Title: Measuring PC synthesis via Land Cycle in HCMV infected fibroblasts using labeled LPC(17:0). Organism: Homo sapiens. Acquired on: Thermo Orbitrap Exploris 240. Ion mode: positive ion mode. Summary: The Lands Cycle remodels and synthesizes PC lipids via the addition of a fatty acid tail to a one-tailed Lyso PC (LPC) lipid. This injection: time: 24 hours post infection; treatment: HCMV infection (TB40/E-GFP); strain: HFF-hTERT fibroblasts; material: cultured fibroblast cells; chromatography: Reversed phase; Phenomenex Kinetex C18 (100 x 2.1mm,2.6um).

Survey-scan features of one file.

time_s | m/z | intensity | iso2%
540 | 743.5404 | 6.0e4 | -
541 | 691.5268 | 1.6e5 | -
541 | 668.5821 | 1.2e5 | -
541 | 710.6654 | 5.4e4 | -
542 | 632.6338 | 5.2e5 | -
542 | 509.4563 | 3.9e5 | -
542 | 792.6705 | 1.9e5 | -
542 | 818.7197 | 9.2e4 | -
542 | 654.6157 | 7.3e4 | -
542 | 810.6814 | 7.0e4 | -
542 | 733.7540 | 6.0e4 | -
542 | 618.5454 | 5.5e4 | -
542 | 786.6366 | 5.4e4 | -
543 | 672.6260 | 4.8e5 | -
543 | 737.7490 | 2.8e5 | -
543 | 751.7643 | 2.1e5 | -
543 | 763.7452 | 9.5e4 | -
543 | 862.7112 | 7.5e4 | -
543 | 662.6250 | 7.3e4 | -
543 | 777.7603 | 7.2e4 | -
543 | 676.6401 | 7.2e4 | -
543 | 722.5266 | 5.9e4 | -
544 | 708.6284 | 9.3e4 | -
544 | 647.5592 | 8.2e4 | -
544 | 840.7273 | 6.8e4 | -
544 | 765.6424 | 5.7e4 | -
544 | 607.5660 | 1.1e5 | -
544 | 876.7639 | 7.1e4 | -
544 | 642.6031 | 5.6e4 | -
544 | 726.6965 | 4.7e4 | -
545 | 817.7157 | 1.6e5 | -
546 | 684.6269 | 5.1e5 | -
546 | 670.6706 | 3.0e5 | -
546 | 763.7644 | 2.2e5 | -
546 | 313.2736 | 2.0e5 | -
546 | 688.6405 | 7.3e4 | -
546 | 789.7605 | 6.1e4 | -
546 | 802.6677 | 5.7e4 | -
546 | 717.7123 | 5.5e4 | -
546 | 683.5583 | 4.9e4 | -
547 | 341.3049 | 2.4e5 | -
547 | 327.2892 | 1.9e5 | -
547 | 698.6648 | 1.2e5 | -
547 | 649.5168 | 1.0e5 | -
547 | 638.5735 | 1.0e5 | -
547 | 756.6860 | 7.4e4 | -
547 | 678.6027 | 6.9e4 | -
547 | 598.5818 | 6.1e4 | -
548 | 666.6029 | 9.8e4 | -
548 | 670.6336 | 7.7e4 | -
548 | 677.5488 | 5.9e4 | -
548 | 844.6785 | 8.2e4 | 35
548 | 671.5585 | 5.9e4 | -
549 | 649.5916 | 2.4e5 | -
549 | 828.6912 | 1.1e5 | -
549 | 689.5838 | 6.0e4 | -
549 | 812.6520 | 5.9e4 | -
549 | 858.7021 | 5.0e4 | -
550 | 631.6133 | 7.1e4 | -
552 | 620.6337 | 9.2e4 | -
552 | 871.6970 | 8.6e4 | -
552 | 654.6031 | 8.1e4 | -
552 | 659.5581 | 5.3e4 | -
553 | 660.6264 | 2.6e5 | -
553 | 739.7646 | 1.4e5 | -
553 | 686.6213 | 5.2e4 | -
553 | 738.6965 | 4.8e4 | -
553 | 830.6627 | 1.8e5 | 17
553 | 288.9219 | 6.8e4 | -
554 | 852.6442 | 6.3e4 | -
555 | 379.1306 | 4.6e4 | -
556 | 686.6416 | 2.4e5 | -
556 | 765.7799 | 1.1e5 | -
556 | 690.6553 | 7.0e4 | -
557 | 777.7604 | 3.6e5 | 12
557 | 676.6401 | 3.4e5 | -
557 | 737.7488 | 2.5e5 | -
557 | 688.5998 | 1.5e5 | -
557 | 614.6232 | 1.3e5 | -
557 | 776.7640 | 1.3e5 | -
557 | 694.6815 | 9.4e4 | -
557 | 852.6830 | 9.1e4 | -
557 | 740.6139 | 8.1e4 | -
557 | 763.7450 | 6.7e4 | -
557 | 675.6454 | 6.5e4 | -
557 | 716.6325 | 5.7e4 | -
557 | 791.7757 | 5.1e4 | -
558 | 679.4303 | 2.1e5 | -
558 | 780.5505 | 1.8e5 | -
558 | 870.6935 | 1.5e5 | -
558 | 768.6706 | 7.2e4 | -
558 | 720.4104 | 4.7e4 | -
560 | 676.6596 | 5.4e5 | 17
560 | 658.6494 | 5.3e5 | 15
560 | 605.5479 | 4.7e5 | -
560 | 565.5553 | 4.7e5 | -
560 | 209.1172 | 4.3e5 | -
560 | 583.5659 | 3.5e5 | -
560 | 691.5267 | 3.3e5 | -
560 | 698.6416 | 2.9e5 | -
560 | 684.6858 | 1.9e5 | -
560 | 777.7798 | 1.4e5 | -
560 | 327.2892 | 1.3e5 | -
561 | 752.6756 | 2.1e5 | -
561 | 697.6077 | 1.8e5 | -
561 | 743.5400 | 1.3e5 | -
561 | 653.5711 | 9.1e4 | -
561 | 878.6983 | 7.5e4 | -
561 | 313.2737 | 6.6e4 | -
561 | 335.2791 | 5.4e4 | -
562 | 661.6171 | 8.0e4 | -
562 | 692.6180 | 6.7e4 | -
562 | 715.5452 | 4.1e5 | 14
562 | 698.6648 | 3.6e5 | -
562 | 770.7025 | 3.4e5 | -
562 | 1300.1227 | 2.2e5 | -
562 | 686.6087 | 2.0e5 | -
562 | 656.6184 | 1.7e5 | -
562 | 713.5464 | 8.3e4 | -
562 | 620.5609 | 8.3e4 | -
562 | 462.2656 | 7.0e4 | -
562 | 843.7299 | 6.5e4 | -
562 | 371.3155 | 5.4e4 | -
563 | 669.6135 | 3.4e5 | -
563 | 724.6807 | 3.1e5 | -
563 | 705.5167 | 2.4e5 | -
563 | 625.5764 | 2.2e5 | -
563 | 1037.8340 | 1.8e5 | -
563 | 783.5323 | 1.7e5 | -
563 | 784.7180 | 1.6e5 | -
563 | 691.5644 | 1.5e5 | -
563 | 732.5353 | 1.5e5 | -
563 | 769.7067 | 8.9e4 | -
563 | 602.4473 | 8.5e4 | -
563 | 858.6933 | 5.4e4 | -
563 | 897.7119 | 5.2e4 | -
563 | 484.2752 | 5.2e4 | -
563 | 593.4659 | 5.1e4 | -
563 | 566.5699 | 5.0e4 | -
563 | 282.2791 | 4.9e4 | -
564 | 928.7584 | 1.0e5 | -
564 | 794.6862 | 5.4e4 | -
564 | 660.5924 | 5.3e4 | -
564 | 763.7280 | 5.0e4 | -
565 | 846.2911 | 4.3e5 | 54
566 | 634.6494 | 3.2e5 | -
566 | 779.7763 | 5.2e4 | -
567 | 674.6415 | 3.1e5 | -
567 | 753.7800 | 1.4e5 | -
567 | 678.6557 | 5.7e4 | -
567 | 736.6596 | 6.8e4 | -
567 | 732.5535 | 4.7e4 | -
568 | 912.7638 | 5.2e4 | -
569 | 678.6755 | 1.1e5 | -
570 | 646.6495 | 5.6e5 | -
570 | 664.6601 | 4.7e5 | -
570 | 686.6419 | 2.6e5 | -
570 | 765.7800 | 1.1e5 | -
570 | 781.7100 | 4.8e4 | -
571 | 696.6133 | 1.2e5 | -
573 | 672.6651 | 6.0e4 | -
573 | 841.7449 | 5.3e4 | -
574 | 768.7068 | 3.0e5 | 15
574 | 780.7068 | 9.1e4 | -
574 | 619.5633 | 6.6e4 | -
574 | 854.6987 | 5.9e4 | -
575 | 509.4563 | 2.9e5 | -
575 | 719.5580 | 1.1e5 | -
575 | 579.5709 | 5.9e4 | -
576 | 537.4877 | 1.3e5 | -
576 | 725.6391 | 4.9e4 | -
576 | 856.7225 | 9.5e4 | -
576 | 740.7123 | 5.9e4 | -
577 | 209.1172 | 4.0e5 | -
579 | 699.5958 | 7.4e4 | -
580 | 688.6573 | 1.5e5 | -
580 | 767.7956 | 6.5e4 | -
580 | 872.7090 | 5.9e4 | -
581 | 904.7589 | 5.6e4 | -
581 | 830.6993 | 4.6e4 | -
582 | 692.6911 | 5.1e4 | -
584 | 660.6651 | 1.3e5 | -
584 | 700.6569 | 6.7e4 | -
584 | 930.7745 | 6.2e4 | -
584 | 779.7957 | 4.9e4 | -
585 | 678.6755 | 1.5e5 | -
586 | 920.3099 | 3.6e5 | 57
586 | 880.2532 | 6.2e4 | -
588 | 898.7247 | 5.4e4 | -
589 | 725.6391 | 1.0e5 | -
590 | 509.4564 | 4.3e5 | -
590 | 740.6758 | 4.3e5 | 16
590 | 537.4876 | 2.8e5 | -
590 | 719.5581 | 2.0e5 | -
590 | 780.7068 | 1.2e5 | -
590 | 771.5715 | 6.9e4 | -
590 | 681.6025 | 4.6e4 | -
590 | 635.5970 | 1.9e5 | -
590 | 675.5890 | 1.8e5 | -
590 | 754.7273 | 9.4e4 | -
590 | 670.6338 | 7.9e4 | -
591 | 910.7481 | 5.5e4 | -
592 | 724.7173 | 5.2e4 | -
592 | 906.7743 | 5.1e4 | -
593 | 680.6910 | 7.6e4 | -
594 | 451.4872 | 1.5e5 | -
594 | 473.4692 | 8.9e4 | -
594 | 685.4142 | 5.6e4 | -
595 | 669.4402 | 5.4e4 | -
595 | 760.6441 | 6.3e4 | -
598 | 724.6445 | 1.1e5 | -
599 | 932.7903 | 4.9e4 | -
599 | 748.5269 | 4.9e4 | -
600 | 915.7639 | 5.6e4 | -
601 | 724.5270 | 9.5e4 | -
603 | 884.7535 | 6.0e4 | -
604 | 679.6019 | 6.9e4 | -
604 | 687.6757 | 5.6e4 | -
604 | 750.5425 | 6.7e4 | -
606 | 994.3288 | 1.9e5 | 64
607 | 731.6155 | 3.6e5 | 16
607 | 728.6668 | 1.8e5 | -
607 | 796.7383 | 1.6e5 | -
607 | 537.4877 | 1.1e5 | -
607 | 383.3308 | 5.7e4 | -
608 | 632.5378 | 7.6e4 | -
611 | 630.6181 | 1.2e5 | -
612 | 952.7740 | 6.9e4 | -
613 | 1419.0054 | 5.9e4 | 58
613 | 954.7716 | 4.6e4 | -
614 | 762.6599 | 5.5e4 | -
616 | 209.1172 | 4.4e5 | -
617 | 912.7638 | 8.1e4 | -
618 | 768.7067 | 2.2e5 | 15
618 | 537.4877 | 1.5e5 | -
618 | 747.5894 | 8.0e4 | -
618 | 565.5190 | 7.8e4 | -
618 | 753.6696 | 6.3e4 | -
618 | 808.7379 | 5.5e4 | -
618 | 703.6204 | 5.0e4 | -
618 | 796.7380 | 3.3e5 | 15
618 | 663.6284 | 5.6e4 | -
619 | 1449.9762 | 4.6e4 | -
620 | 1445.0218 | 6.6e4 | -
622 | 209.1172 | 4.4e5 | -
624 | 1068.3481 | 6.4e4 | -
624 | 1070.3479 | 5.5e4 | -
625 | 479.5186 | 2.3e5 | -
625 | 501.5006 | 1.0e5 | -
625 | 496.5451 | 6.3e4 | -
625 | 989.7822 | 5.8e4 | -
625 | 752.6757 | 5.3e4 | -
625 | 752.5582 | 5.1e4 | -
627 | 822.7533 | 4.8e4 | -
627 | 1471.0369 | 5.8e4 | 62
627 | 738.6600 | 4.6e4 | -
629 | 655.5658 | 8.7e4 | -
629 | 914.7793 | 5.8e4 | -
629 | 795.6279 | 4.8e4 | -
630 | 812.6542 | 1.1e5 | -
630 | 896.7476 | 7.7e4 | -
633 | 681.5811 | 1.0e5 | -
635 | 1447.0370 | 9.7e4 | 44
635 | 1451.9922 | 6.4e4 | 42
636 | 848.7689 | 5.0e4 | -
636 | 838.7847 | 3.1e5 | -
636 | 660.5690 | 1.9e5 | 39
636 | 665.5244 | 9.8e4 | -
636 | 744.6626 | 9.3e4 | -
636 | 1027.2914 | 7.8e4 | -
637 | 759.6463 | 1.4e5 | -
637 | 533.5290 | 5.7e4 | -
637 | 550.5556 | 4.8e4 | -
640 | 1473.0522 | 7.6e4 | -
641 | 1479.0110 | 4.8e4 | -
642 | 1143.3678 | 5.1e4 | -
643 | 1276.3535 | 5.3e5 | -
643 | 1474.0567 | 5.8e4 | -
644 | 836.7690 | 5.0e4 | -
646 | 759.6465 | 3.0e5 | 14
646 | 824.7693 | 1.6e5 | 18
646 | 796.7380 | 1.1e5 | -
647 | 1461.0526 | 4.6e4 | -
648 | 1064.3010 | 9.5e4 | -
650 | 916.7951 | 5.4e4 | -
654 | 892.7375 | 3.0e5 | -
654 | 897.6928 | 8.5e4 | -
655 | 976.8319 | 1.4e5 | -
655 | 766.6911 | 1.1e5 | -
655 | 507.5496 | 8.0e4 | -
656 | 850.7846 | 9.8e4 | -
656 | 699.6495 | 4.7e4 | -
658 | 1475.0675 | 6.5e4 | 46
659 | 1101.3102 | 5.3e4 | -
660 | 1350.3725 | 4.1e5 | -
660 | 792.7067 | 1.1e5 | -
662 | 447.1561 | 5.4e4 | -
664 | 960.7799 | 4.7e4 | -
664 | 876.8003 | 1.0e5 | -
666 | 793.7100 | 6.1e4 | -
667 | 868.7376 | 1.0e5 | -
667 | 918.8103 | 5.5e4 | -
669 | 780.7067 | 1.3e5 | -
669 | 864.8001 | 1.0e5 | -
669 | 1138.3199 | 8.4e4 | -
671 | 964.8315 | 2.8e5 | -
671 | 936.8002 | 1.9e5 | 29
671 | 915.6825 | 1.4e5 | -
671 | 902.8162 | 1.1e5 | -
671 | 976.8315 | 7.9e4 | -
672 | 782.7224 | 5.3e5 | -
672 | 866.8161 | 3.0e5 | 26
672 | 921.7641 | 9.6e4 | -
672 | 784.7293 | 8.4e4 | -
672 | 950.8160 | 6.3e4 | -
673 | 787.6779 | 1.2e5 | -
673 | 818.7223 | 9.7e4 | -
674 | 885.6717 | 3.5e5 | 18
674 | 922.7648 | 1.4e5 | 25
674 | 773.6618 | 8.5e4 | -
674 | 901.6458 | 5.2e4 | -
675 | 768.7067 | 3.1e5 | 15
675 | 863.6898 | 2.9e5 | 23
675 | 852.8002 | 2.2e5 | 20
675 | 950.7950 | 1.9e5 | -
675 | 907.7269 | 1.2e5 | -
675 | 844.7376 | 1.1e5 | -
675 | 806.7224 | 1.0e5 | -
675 | 936.7788 | 5.6e4 | -
676 | 928.8314 | 7.6e4 | -
676 | 420.2188 | 6.0e4 | -
677 | 1424.3909 | 3.9e5 | -
677 | 720.6648 | 8.1e4 | -
678 | 369.3515 | 9.2e4 | -
678 | 807.7258 | 7.0e4 | -
678 | 891.8193 | 6.4e4 | -
678 | 819.7257 | 4.8e4 | -
680 | 794.7222 | 4.4e5 | 12
680 | 864.8002 | 7.4e4 | -
681 | 878.8159 | 3.7e5 | 18
681 | 799.6775 | 1.3e5 | -
681 | 1175.8284 | 5.8e4 | -
684 | 875.7085 | 3.3e5 | 20
684 | 940.8313 | 1.3e5 | -
684 | 891.6825 | 9.3e4 | -
685 | 890.8156 | 1.1e5 | -
685 | 912.8000 | 8.2e4 | -
686 | 900.8003 | 5.0e4 | -
687 | 862.7845 | 5.8e4 | -
688 | 917.6979 | 5.5e5 | 19
688 | 904.8313 | 4.8e5 | 20
688 | 783.7256 | 3.5e5 | -
688 | 923.7794 | 3.4e5 | 23
688 | 866.8156 | 2.6e5 | 26
688 | 825.6930 | 2.0e5 | -
688 | 787.6777 | 1.2e5 | -
688 | 968.7688 | 1.1e5 | -
688 | 910.7844 | 7.8e4 | -
688 | 824.7693 | 4.8e4 | -
689 | 952.8312 | 2.5e5 | -
689 | 488.3006 | 6.7e4 | -
689 | 969.7118 | 6.6e4 | -
689 | 599.5031 | 5.1e4 | -
689 | 548.3581 | 4.7e4 | -
690 | 631.4816 | 6.7e4 | -
691 | 772.6956 | 5.3e5 | 16
691 | 688.6020 | 4.8e5 | 15
691 | 693.5574 | 4.5e5 | 15
691 | 709.5311 | 1.0e5 | -
691 | 1212.3392 | 8.5e4 | 57
691 | 759.6835 | 7.0e4 | -
691 | 730.6490 | 6.1e4 | -
691 | 551.3560 | 5.5e4 | -
691 | 731.6523 | 4.9e4 | -
691 | 1212.8393 | 4.6e4 | -
692 | 924.8361 | 1.3e5 | -
692 | 832.7378 | 1.0e5 | -
692 | 758.6800 | 8.3e4 | -
692 | 1025.9575 | 6.5e4 | -
692 | 1499.4099 | 4.6e5 | 93
692 | 1498.4096 | 2.9e5 | -
692 | 994.7841 | 7.3e4 | -
693 | 930.8470 | 4.6e5 | -
693 | 892.8314 | 3.9e5 | 16
693 | 916.8312 | 1.3e5 | -
693 | 546.3595 | 6.9e4 | -
693 | 851.7870 | 5.9e4 | -
693 | 512.2641 | 4.9e4 | -
694 | 808.7379 | 5.5e5 | -
694 | 851.7085 | 2.2e5 | -
694 | 813.6936 | 1.5e5 | -
694 | 460.3057 | 9.5e4 | -
694 | 858.7531 | 7.6e4 | -
694 | 888.8009 | 7.1e4 | -
695 | 1004.8626 | 9.4e4 | -
695 | 867.6824 | 5.9e4 | -
696 | 722.6804 | 3.3e5 | -
696 | 920.7684 | 1.7e5 | -
696 | 882.7530 | 8.7e4 | -
696 | 659.5159 | 5.9e4 | -
